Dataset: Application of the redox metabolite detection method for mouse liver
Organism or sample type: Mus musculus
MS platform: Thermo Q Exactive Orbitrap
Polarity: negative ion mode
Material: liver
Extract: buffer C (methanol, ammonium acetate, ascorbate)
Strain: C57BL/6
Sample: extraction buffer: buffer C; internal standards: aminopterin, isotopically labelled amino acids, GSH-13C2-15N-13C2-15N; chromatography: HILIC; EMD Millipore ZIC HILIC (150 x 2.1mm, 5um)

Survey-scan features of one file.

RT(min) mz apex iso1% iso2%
9.68 152.060 1.1e5 - -
9.68 133.087 8.3e4 - -
9.68 462.033 7.8e4 - -
9.68 208.020 6.5e4 - -
9.68 142.999 5.3e4 - -
9.68 497.094 4.5e4 - -
9.68 141.019 2.9e4 - -
9.68 147.043 2.5e4 - -
9.68 269.212 2.1e4 - -
9.68 227.129 2.0e4 - -
9.71 280.021 1.1e5 - -
9.71 175.018 8.5e4 - -
9.71 468.130 7.4e4 - -
9.71 175.018 7.0e4 - -
9.71 266.940 6.1e4 - -
9.71 543.115 5.4e4 - -
9.71 232.925 4.8e4 - -
9.71 137.967 4.3e4 - -
9.71 413.081 3.8e4 - -
9.71 332.063 3.7e4 - -
9.71 221.182 3.0e4 - -
9.71 302.003 2.9e4 - -
9.71 122.968 2.9e4 - -
9.71 130.051 2.8e4 - -
9.71 186.026 2.7e4 - -
9.71 159.030 2.6e4 - -
9.71 435.079 2.4e4 - -
9.71 488.162 2.3e4 - -
9.71 565.098 2.2e4 - -
9.71 372.971 2.2e4 - -
9.71 199.134 2.2e4 - -
9.71 286.919 2.1e4 - -
9.71 72.993 2.1e4 - -
9.73 366.068 2.3e4 - -
9.73 383.084 2.3e4 - -
9.73 243.027 2.0e4 - -
9.73 297.883 2.0e4 - -
9.74 394.966 1.2e5 - -
9.74 218.031 9.1e4 - -
9.74 236.031 7.4e4 - -
9.74 315.081 6.2e4 - -
9.74 202.003 4.3e4 - -
9.74 254.015 3.8e4 - -
9.74 351.095 3.8e4 - -
9.74 116.960 3.6e4 - -
9.74 88.988 3.5e4 - -
9.74 169.124 3.4e4 - -
9.74 146.051 3.4e4 - -
9.74 96.009 3.2e4 - -
9.74 206.031 3.1e4 - -
9.74 199.098 3.0e4 - -
9.74 266.004 2.8e4 - -
9.74 198.954 2.7e4 - -
9.74 140.978 2.6e4 - -
9.74 352.061 2.6e4 - -
9.74 294.180 2.6e4 - -
9.74 511.125 2.5e4 - -
9.74 159.103 2.5e4 - -
9.74 74.994 2.3e4 - -
9.75 423.030 7.6e4 - -
9.75 294.051 4.3e4 - -
9.75 337.041 2.8e4 - -
9.75 239.140 2.5e4 - -
9.76 218.067 1.5e5 - -
9.76 220.065 7.5e4 - -
9.76 390.081 6.7e4 - -
9.76 127.999 6.1e4 - -
9.76 112.040 5.7e4 - -
9.76 156.943 4.1e4 - -
9.76 301.066 3.8e4 - -
9.76 127.040 3.3e4 - -
9.76 142.051 3.3e4 - -
9.76 154.015 2.8e4 - -
9.76 380.048 2.6e4 - -
9.76 489.143 2.1e4 - -
9.78 262.093 4.6e4 - -
9.79 580.048 8.9e4 20 -
9.79 247.094 7.2e4 - -
9.79 248.518 5.3e4 - -
9.79 340.042 4.7e4 - -
9.79 320.063 3.7e4 - -
9.79 93.019 3.1e4 - -
9.79 305.213 2.7e4 - -
9.79 125.097 2.2e4 - -
9.79 397.115 2.0e4 - -
9.81 278.529 9.8e4 21 -
9.81 154.012 7.0e4 - -
9.81 95.962 4.1e4 - -
9.81 117.056 2.8e4 - -
9.81 201.113 2.8e4 - -
9.81 301.966 2.4e4 - -
9.81 299.044 2.3e4 - -
9.83 227.129 2.1e4 - -
9.84 379.069 1.3e5 - -
9.84 374.042 1.2e5 - -
9.84 611.148 9.6e4 - -
9.84 137.041 8.8e4 - -
9.84 133.034 7.9e4 - -
9.84 166.054 7.6e4 - -
9.84 286.061 7.2e4 - -
